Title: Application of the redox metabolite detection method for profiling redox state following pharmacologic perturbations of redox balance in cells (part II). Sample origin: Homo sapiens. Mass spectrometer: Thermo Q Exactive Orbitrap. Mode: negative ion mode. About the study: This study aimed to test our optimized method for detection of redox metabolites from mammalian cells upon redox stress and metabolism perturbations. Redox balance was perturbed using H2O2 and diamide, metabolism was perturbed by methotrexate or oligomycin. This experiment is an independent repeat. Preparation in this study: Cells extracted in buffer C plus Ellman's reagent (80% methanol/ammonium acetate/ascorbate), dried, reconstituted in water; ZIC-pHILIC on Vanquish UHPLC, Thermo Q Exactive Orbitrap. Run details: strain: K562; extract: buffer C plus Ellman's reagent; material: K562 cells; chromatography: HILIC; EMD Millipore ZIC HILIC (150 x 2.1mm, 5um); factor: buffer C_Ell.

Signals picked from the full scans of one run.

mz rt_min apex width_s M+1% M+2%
129.039 9.18 3.2e5 9 - -
458.082 9.18 2.6e5 27 11 -
478.069 9.18 2.2e5 10 8 -
273.000 9.18 2.0e5 4 - -
305.052 9.18 1.8e5 8 - -
506.096 9.18 1.7e5 8 10 -
349.042 9.18 1.7e5 9 - -
366.040 9.18 1.6e5 15 - -
581.104 9.18 1.1e5 6 - -
254.034 9.18 1.0e5 9 - -
682.082 9.18 9.2e4 6 - -
457.090 9.22 5.6e5 26 - -
102.020 9.22 3.1e5 125 - -
316.035 9.22 2.7e5 12 - -
369.057 9.22 2.5e5 11 - -
233.155 9.22 2.0e5 25 - -
393.049 9.22 2.0e5 6 - -
433.053 9.22 1.9e5 10 - -
299.032 9.22 1.8e5 6 - -
306.985 9.22 1.8e5 6 - -
254.079 9.22 1.5e5 6 - -
125.007 9.25 1.0e6 13 - -
251.018 9.25 4.6e5 6 - -
125.005 9.25 4.0e5 6 - -
521.034 9.25 3.6e5 13 - -
646.052 9.27 6.1e4 19 - -
351.080 9.29 4.4e5 9 - -
626.065 9.31 8.7e4 13 - -
624.069 9.32 9.3e5 9 - -
174.707 9.32 6.3e5 13 - -
114.020 9.32 5.1e5 11 - -
229.977 9.32 4.6e5 6 - -
389.015 9.32 4.2e5 6 - -
351.040 9.34 1.7e5 17 - -
351.087 9.34 1.0e5 17 - -
175.341 9.36 9.6e5 17 - -
86.001 9.36 7.6e5 13 - -
375.016 9.36 4.8e5 6 - -
376.006 9.38 9.4e4 17 - -
498.041 9.38 6.5e4 21 - -
374.043 9.39 9.7e5 16 5 -
231.062 9.39 8.6e5 10 2 -
73.029 9.39 8.1e5 17 - -
88.040 9.39 6.6e5 13 - -
565.037 9.39 5.0e5 13 - -
350.050 9.39 4.5e5 13 - -
157.014 9.43 9.5e5 15 - -
72.993 9.43 7.7e5 13 - -
351.035 9.43 4.4e5 15 - -
393.014 9.43 4.4e5 11 - -
253.003 9.45 5.7e5 12 - -
603.085 9.45 1.7e5 13 19 -
550.064 9.45 5.7e4 21 - -
173.009 9.46 7.1e5 21 - -
131.035 9.46 7.1e5 51 - -
261.073 9.46 6.8e5 9 2 -
154.999 9.46 5.2e5 15 - -
432.673 9.46 2.7e5 9 - -
625.071 9.46 2.6e5 6 - -
487.201 9.46 2.5e5 6 10 -
387.034 9.48 3.4e5 10 6 -
501.217 9.48 8.5e4 21 31 -
520.036 9.48 7.4e4 9 - -
234.992 9.48 5.9e4 17 - -
175.067 9.50 9.1e5 6 - -
138.020 9.50 6.3e5 24 - -
478.069 9.50 5.4e5 9 5 -
549.059 9.50 3.9e5 15 - -
386.113 9.50 3.2e5 6 - -
386.066 9.50 3.1e5 13 - -
281.249 9.50 3.1e5 20 - -
220.179 9.50 3.1e5 6 - -
571.054 9.50 2.9e5 6 - -
313.062 9.50 2.3e5 6 - -
506.096 9.50 2.2e5 6 - -
325.185 9.50 2.1e5 9 - -
663.153 9.50 2.1e5 6 13 7
514.019 9.50 1.9e5 19 - -
529.086 9.52 4.4e5 10 8 -
685.138 9.52 7.1e4 9 22 -
372.032 9.52 6.5e4 11 - -
182.009 9.54 8.7e5 9 - -
535.027 9.54 6.4e5 30 50 18
130.087 9.54 3.7e5 21 - -
573.032 9.54 3.3e5 10 27 -
391.033 9.54 2.9e5 6 - -
373.028 9.54 2.8e5 9 - -
122.033 9.54 2.7e5 47 - -
395.969 9.54 2.0e5 6 - -
334.071 9.54 1.6e5 6 - -
225.100 9.54 1.5e5 9 - -
277.057 9.54 1.5e5 13 - -
375.038 9.57 3.7e5 9 19 -
483.106 9.57 3.7e5 9 9 -
397.131 9.57 2.3e5 6 - -
339.058 9.57 2.0e5 14 - -
393.049 9.57 1.5e5 11 9 -
556.106 9.57 1.5e5 7 - -
639.155 9.57 1.4e5 6 - -
324.095 9.57 1.3e5 11 - -
423.031 9.57 1.2e5 11 - -
408.004 9.57 1.2e5 9 - -
321.047 9.57 1.1e5 6 - -
432.089 9.57 9.7e4 6 - -
295.885 9.57 9.5e4 6 - -
379.070 9.57 9.4e4 6 - -
390.082 9.59 8.7e5 10 7 8
690.174 9.59 3.4e5 10 37 7
349.042 9.59 1.4e5 9 - -
341.052 9.61 9.6e5 13 14 -
192.023 9.61 7.0e5 15 - -
195.051 9.61 6.7e5 15 - -
154.062 9.61 6.0e5 32 - -
175.008 9.61 4.8e5 6 - -
309.019 9.61 2.9e5 13 24 -
369.057 9.61 2.3e5 13 7 -
396.999 9.61 2.2e5 15 41 -
305.052 9.61 1.7e5 9 - -
573.148 9.61 1.5e5 6 - -
264.160 9.61 1.2e5 6 - -
251.052 9.61 1.1e5 6 - -
550.118 9.61 9.7e4 9 - -
382.063 9.61 8.7e4 6 - -
250.145 9.61 8.4e4 6 - -
256.236 9.61 8.2e4 6 - -
387.068 9.61 8.0e4 9 - -
265.083 9.61 7.5e4 6 - -
314.112 9.61 7.0e4 9 - -
312.086 9.61 6.8e4 11 - -
458.903 9.63 8.4e4 9 - -
110.985 9.64 3.7e5 9 - -
287.102 9.64 2.4e5 9 - -
196.073 9.64 1.8e5 9 - -
328.128 9.64 1.1e5 6 - -
323.062 9.64 1.0e5 6 - -
321.000 9.64 9.6e4 6 - -
697.209 9.64 8.6e4 6 - -
284.268 9.64 7.5e4 6 - -
353.009 9.64 7.0e4 6 - -
409.100 9.64 7.0e4 6 - -
337.042 9.64 6.8e4 9 - -
383.048 9.64 6.5e4 6 - -
265.021 9.64 6.3e4 6 - -
346.042 9.64 5.8e4 6 - -
344.061 9.66 2.4e5 14 28 -
218.036 9.68 6.6e5 13 - -
717.193 9.68 5.1e5 11 - -
257.091 9.68 3.9e5 8 - -
397.116 9.68 3.7e5 9 24 -
200.069 9.68 3.5e5 15 - -
900.261 9.68 3.3e5 11 - -
294.052 9.68 1.6e5 7 - -
534.160 9.68 1.5e5 9 7 -
229.959 9.68 1.4e5 17 - -
245.056 9.68 1.3e5 11 - -
306.051 9.68 1.2e5 9 - -
484.147 9.68 1.2e5 4 - -
489.118 9.68 1.1e5 6 - -
250.094 9.68 1.0e5 6 - -
344.049 9.68 9.8e4 6 - -
498.149 9.68 9.1e4 4 - -
394.068 9.68 8.1e4 6 - -
695.248 9.71 9.9e5 6 24 4
174.033 9.71 9.2e5 11 - -
365.126 9.71 8.9e5 9 12 -
688.215 9.71 7.7e5 9 22 9
168.028 9.71 7.1e5 15 - -
147.043 9.71 6.3e5 11 - -
167.035 9.71 6.2e5 13 - -
307.074 9.71 5.0e5 9 - -
337.094 9.71 4.9e5 10 - -
226.049 9.71 4.6e5 13 - -
505.145 9.71 4.6e5 11 26 3
351.094 9.71 4.4e5 12 - -
659.234 9.71 4.3e5 7 30 -
514.138 9.71 4.0e5 11 20 -
174.031 9.71 3.5e5 13 - -
170.010 9.71 3.4e5 15 - -
220.033 9.71 2.9e5 4 - -
878.316 9.71 2.5e5 9 - -
228.065 9.71 2.4e5 11 - -
357.108 9.71 2.2e5 10 - -
293.176 9.71 2.2e5 62 - -
98.974 9.71 2.0e5 15 - -
322.078 9.71 2.0e5 9 - -
445.092 9.71 1.9e5 9 - -
242.080 9.71 1.7e5 9 - -
359.095 9.71 1.7e5 12 - -
254.079 9.71 1.0e5 6 - -
449.108 9.71 9.8e4 6 - -
512.178 9.71 8.5e4 9 - -
282.252 9.71 7.5e4 6 - -
338.074 9.71 7.1e4 9 - -
156.030 9.75 9.2e5 13 - -
146.051 9.75 6.7e5 11 - -
175.037 9.75 6.3e5 9 - -
315.081 9.75 6.2e5 8 12 -
112.040 9.75 5.4e5 13 - -
152.060 9.75 5.1e5 11 - -
123.993 9.75 4.5e5 15 - -
